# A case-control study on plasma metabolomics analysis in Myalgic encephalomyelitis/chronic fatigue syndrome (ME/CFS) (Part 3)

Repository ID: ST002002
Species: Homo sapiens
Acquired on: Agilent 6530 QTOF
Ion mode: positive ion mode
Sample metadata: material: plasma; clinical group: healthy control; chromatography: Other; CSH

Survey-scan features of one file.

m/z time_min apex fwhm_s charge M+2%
413.264 12.49 3.8e3 14 - -
393.290 12.50 3.7e3 8 - -
518.885 12.50 3.3e3 42 - -
266.240 12.52 2.8e3 9 - -
206.089 12.53 1.0e4 23 - -
342.198 12.53 2.8e3 3 - -
140.903 12.53 2.6e3 13 - -
269.249 12.54 3.8e3 22 - -
450.348 12.54 2.8e3 3 - -
198.862 12.54 2.7e3 14 - -
578.942 12.54 3.5e3 23 - -
256.820 12.54 3.0e3 18 - -
390.284 12.55 3.0e3 15 - -
242.126 12.56 3.4e3 7 - -
300.142 12.57 4.1e3 4 - -
281.162 12.58 3.8e3 6 - -
323.195 12.58 2.9e3 21 - -
300.283 12.59 3.2e3 6 - -
778.593 12.59 2.6e3 5 - -
548.928 12.59 4.9e3 52 - -
592.956 12.60 8.3e3 43 - -
606.973 12.60 6.4e3 41 - -
508.865 12.60 4.3e3 33 1 -
422.175 12.60 3.1e3 4 - -
532.901 12.61 1.0e4 52 - -
408.154 12.61 3.5e3 4 - -
406.255 12.61 3.0e3 6 - -
258.099 12.61 2.5e3 7 - -
520.885 12.62 7.1e3 47 1 -
535.911 12.62 6.9e3 54 - -
494.409 12.62 3.2e3 3 - -
486.362 12.62 2.3e3 3 - -
551.629 12.63 7.7e3 5 1 -
249.251 12.63 6.5e3 4 - -
593.957 12.63 4.1e3 40 1 -
263.267 12.63 3.6e3 4 - -
394.236 12.63 3.4e3 3 - -
329.251 12.63 3.1e3 8 - -
590.949 12.63 2.3e3 6 - -
530.908 12.63 2.3e3 2 - -
506.420 12.64 6.8e3 3 1 -
167.153 12.64 4.9e3 2 - -
235.236 12.64 4.8e3 4 - -
545.931 12.64 4.0e3 4 - -
607.975 12.64 3.5e3 34 - -
522.594 12.64 3.3e3 3 - -
256.820 12.64 2.3e3 5 - -
368.423 12.64 1.0e4 3 1 -
153.138 12.64 7.0e3 23 - -
332.331 12.64 6.1e3 3 - -
134.100 12.64 5.4e3 3 - -
284.328 12.64 2.9e3 4 - -
388.257 12.65 6.9e3 3 - -
247.165 12.65 6.5e3 3 - -
205.189 12.65 3.9e3 10 - -
229.112 12.65 2.5e3 6 - -
242.120 12.66 9.8e3 4 1 -
214.091 12.66 5.5e3 5 - -
216.921 12.66 4.9e3 2 - -
136.072 12.66 3.6e3 6 - -
226.950 12.66 2.9e3 2 - -
138.126 12.67 7.4e3 8 - -
258.100 12.67 7.2e3 30 - -
539.903 12.67 2.8e3 10 - -
411.179 12.68 4.3e3 10 - -
230.136 12.69 4.9e3 4 - -
300.288 12.69 4.8e3 6 - -
153.133 12.69 3.7e3 3 - -
352.107 12.69 3.2e3 18 - -
338.092 12.70 1.0e4 18 - -
236.164 12.70 3.9e3 2 - -
218.120 12.70 3.1e3 5 - -
380.277 12.72 4.5e3 4 - -
275.275 12.75 4.3e3 10 - -
162.114 12.75 3.6e3 9 - -
242.123 12.77 4.4e3 3 - -
283.264 12.77 4.0e3 6 - -
136.071 12.77 2.5e3 4 - -
125.100 12.78 7.6e3 4 - -
303.307 12.78 4.9e3 13 - -
189.056 12.78 2.5e3 3 - -
217.110 12.78 2.4e3 6 - -
368.424 12.80 2.3e3 9 - -
168.116 12.81 2.5e3 8 - -
189.116 12.81 2.4e3 6 - -
140.075 12.83 3.2e3 9 - -
167.106 12.83 2.6e3 3 - -
551.630 12.84 2.3e3 8 - -
218.121 12.85 3.0e3 8 - -
173.081 12.85 2.5e3 3 - -
212.188 12.86 5.3e3 3 - -
239.147 12.87 5.7e3 13 - -
214.190 12.87 2.5e3 8 - -
166.099 12.88 6.7e3 20 - -
139.054 12.88 3.2e3 2 - -
303.309 12.88 6.3e3 10 - -
152.052 12.88 3.0e3 7 - -
226.208 12.89 5.2e3 5 - -
217.106 12.89 2.8e3 8 - -
268.011 12.90 2.4e3 4 - -
130.101 12.92 3.4e3 7 - -
275.276 12.93 4.3e3 9 - -
123.084 12.93 2.7e3 4 - -
239.149 12.94 6.4e3 25 - -
196.131 12.94 3.0e3 8 - -
242.121 12.95 4.8e3 22 - -
151.094 12.95 4.4e3 5 - -
924.013 12.95 3.7e3 17 - -
301.147 12.96 4.3e3 14 - -
250.987 12.97 1.1e4 43 - -
212.196 12.97 4.2e3 5 - -
352.109 12.97 3.8e3 8 - -
231.136 12.97 2.7e3 12 - -
256.176 12.99 3.2e3 15 - -
228.205 12.99 3.1e3 2 - -
217.108 12.99 2.8e3 15 - -
208.118 12.99 2.7e3 3 - -
168.120 12.99 2.5e3 10 - -
383.329 13.01 2.3e3 18 - -
167.012 13.02 8.1e3 36 - -
214.093 13.02 3.6e3 6 - -
136.070 13.02 2.6e3 2 - -
125.093 13.03 7.2e3 4 - -
212.189 13.03 3.6e3 5 - -
218.122 13.03 3.5e3 6 - -
344.228 13.03 2.4e3 18 - -
300.285 13.06 5.2e3 5 - -
283.260 13.08 3.9e3 12 - -
222.115 13.08 3.0e3 16 - -
748.037 13.08 2.8e3 21 - -
162.117 13.09 2.9e3 6 - -
140.078 13.09 2.9e3 4 - -
226.211 13.10 3.9e3 5 - -
226.209 13.14 4.0e3 41 - -
276.196 13.15 2.8e3 18 - -
167.103 13.15 2.4e3 4 - -
140.075 13.16 2.8e3 5 - -
300.287 13.17 7.6e3 64 - -
214.088 13.18 3.7e3 8 - -
241.218 13.18 3.4e3 7 - -
164.118 13.18 2.5e3 2 - -
239.152 13.18 3.8e3 5 - -
218.121 13.18 3.2e3 15 - -
162.113 13.18 2.9e3 8 - -
138.126 13.19 5.0e3 14 - -
272.256 13.19 3.8e3 7 - -
246.240 13.19 2.9e3 23 - -
196.133 13.20 2.9e3 3 - -
189.112 13.20 2.6e3 5 - -
136.070 13.22 3.0e3 7 - -
256.168 13.22 2.7e3 5 - -
173.082 13.22 2.5e3 7 - -
255.229 13.23 3.1e3 12 - -
168.119 13.23 2.7e3 6 - -
212.194 13.23 4.3e3 5 - -
228.107 13.23 3.5e3 6 - -
173.916 13.24 2.4e3 22 - -
280.161 13.25 3.7e3 6 - -
522.883 13.26 2.6e3 6 - -
157.118 13.26 2.6e3 4 - -
440.215 13.26 2.3e3 6 - -
239.150 13.27 2.8e3 2 - -
308.205 13.27 2.4e3 22 - -
280.162 13.29 5.4e3 17 - -
275.276 13.30 6.6e3 30 - -
123.083 13.30 2.5e3 3 - -
228.106 13.31 4.4e3 34 - -
196.128 13.31 2.5e3 7 - -
242.122 13.32 5.6e3 31 - -
924.017 13.32 4.0e3 26 - -
138.124 13.33 4.4e3 4 - -
214.090 13.33 4.2e3 19 - -
139.122 13.33 3.9e3 10 - -
565.945 13.33 3.1e3 4 - -
453.229 13.34 3.4e3 15 - -
280.164 13.35 5.2e3 4 - -
136.075 13.35 3.6e3 5 - -
125.092 13.36 7.3e3 5 - -
283.259 13.36 4.2e3 6 - -
383.329 13.36 3.0e3 8 - -
212.190 13.38 5.4e3 3 - -
162.116 13.38 3.8e3 9 - -
152.056 13.38 3.2e3 5 - -
426.201 13.38 2.4e3 14 - -
255.233 13.39 3.2e3 7 - -
150.106 13.39 2.4e3 10 - -
231.138 13.40 2.5e3 5 - -
159.027 13.41 2.6e3 8 - -
140.078 13.41 2.4e3 3 - -
276.197 13.42 3.6e3 19 - -
231.143 13.42 3.2e3 4 - -
139.121 13.43 3.9e3 4 - -
338.092 13.43 3.4e3 17 - -
125.086 13.44 6.5e3 10 - -
165.112 13.45 5.1e3 43 - -
350.249 13.46 3.5e3 5 - -
272.264 13.46 2.6e3 3 - -
125.091 13.47 6.2e3 5 - -
283.255 13.47 3.2e3 5 - -
148.086 13.47 2.4e3 4 - -
255.230 13.47 3.1e3 7 - -
231.144 13.48 2.8e3 3 - -
246.240 13.49 3.3e3 22 - -
253.236 13.49 3.1e3 4 - -
263.083 13.50 5.8e3 3 - -
130.102 13.50 3.9e3 4 - -
368.425 13.51 6.0e3 1 - -
168.118 13.51 2.7e3 6 - -
163.098 13.51 2.7e3 4 - -
217.109 13.51 2.5e3 7 - -
258.100 13.52 6.2e3 27 - -
283.261 13.52 3.6e3 16 - -
212.195 13.52 2.8e3 4 - -
224.126 13.52 2.8e3 5 - -
167.102 13.52 2.8e3 3 - -
276.195 13.53 2.8e3 6 - -
126.088 13.54 2.5e3 7 - -
139.123 13.55 3.1e3 7 - -
522.877 13.55 2.7e3 8 - -
663.455 13.55 2.5e3 3 - -
196.128 13.56 2.3e3 3 - -
136.071 13.57 2.8e3 4 - -
272.263 13.57 4.0e3 9 - -
206.092 13.57 2.9e3 5 - -
167.015 13.58 5.4e3 10 - -
140.077 13.61 3.1e3 8 - -
380.278 13.62 3.6e3 23 - -
130.100 13.63 2.9e3 4 - -
140.074 13.63 2.7e3 8 - -
367.267 13.64 2.6e3 18 - -
146.153 13.64 2.3e3 7 - -
383.329 13.65 3.0e3 13 - -
189.056 13.65 2.4e3 3 - -
196.133 13.67 2.3e3 8 - -
258.102 13.69 4.0e3 4 - -
218.120 13.69 2.6e3 7 - -
159.027 13.69 2.4e3 5 - -
136.066 13.70 3.5e3 5 - -
276.200 13.71 3.3e3 8 - -
214.090 13.71 3.8e3 10 - -
125.093 13.73 6.3e3 8 - -
272.149 13.73 3.3e3 11 - -
283.261 13.73 3.0e3 6 - -
352.248 13.73 2.3e3 6 - -
200.077 13.74 5.3e3 9 - -
207.125 13.74 2.5e3 5 - -
228.110 13.75 3.1e3 5 - -
138.123 13.76 4.6e3 6 - -
212.195 13.76 3.2e3 12 - -
162.115 13.76 3.2e3 7 - -
350.252 13.77 4.0e3 6 - -
120.090 13.78 2.4e3 5 - -
283.258 13.79 3.0e3 3 - -
135.080 13.80 4.1e3 19 - -
350.301 13.80 3.7e3 6 - -
237.171 13.81 2.9e3 10 - -
125.093 13.81 6.6e3 4 - -
189.060 13.81 2.6e3 14 - -
163.099 13.81 2.3e3 4 - -
308.205 13.82 2.9e3 15 - -
270.020 13.83 3.6e3 7 - -
241.220 13.84 3.8e3 2 - -
224.129 13.84 2.6e3 5 - -
123.084 13.86 2.3e3 12 - -
136.070 13.86 2.9e3 12 - -
167.098 13.87 3.3e3 4 - -
131.082 13.87 2.3e3 7 - -
237.176 13.89 3.1e3 6 - -
139.059 13.90 3.4e3 3 - -
218.125 13.90 2.9e3 4 - -
302.148 13.91 2.7e3 3 - -
214.091 13.91 4.8e3 11 - -
228.104 13.92 3.8e3 6 - -
162.115 13.93 3.6e3 4 - -
272.263 13.95 4.6e3 4 - -
157.115 13.95 2.5e3 3 - -
350.252 13.96 4.4e3 7 - -
350.300 13.96 4.2e3 4 - -
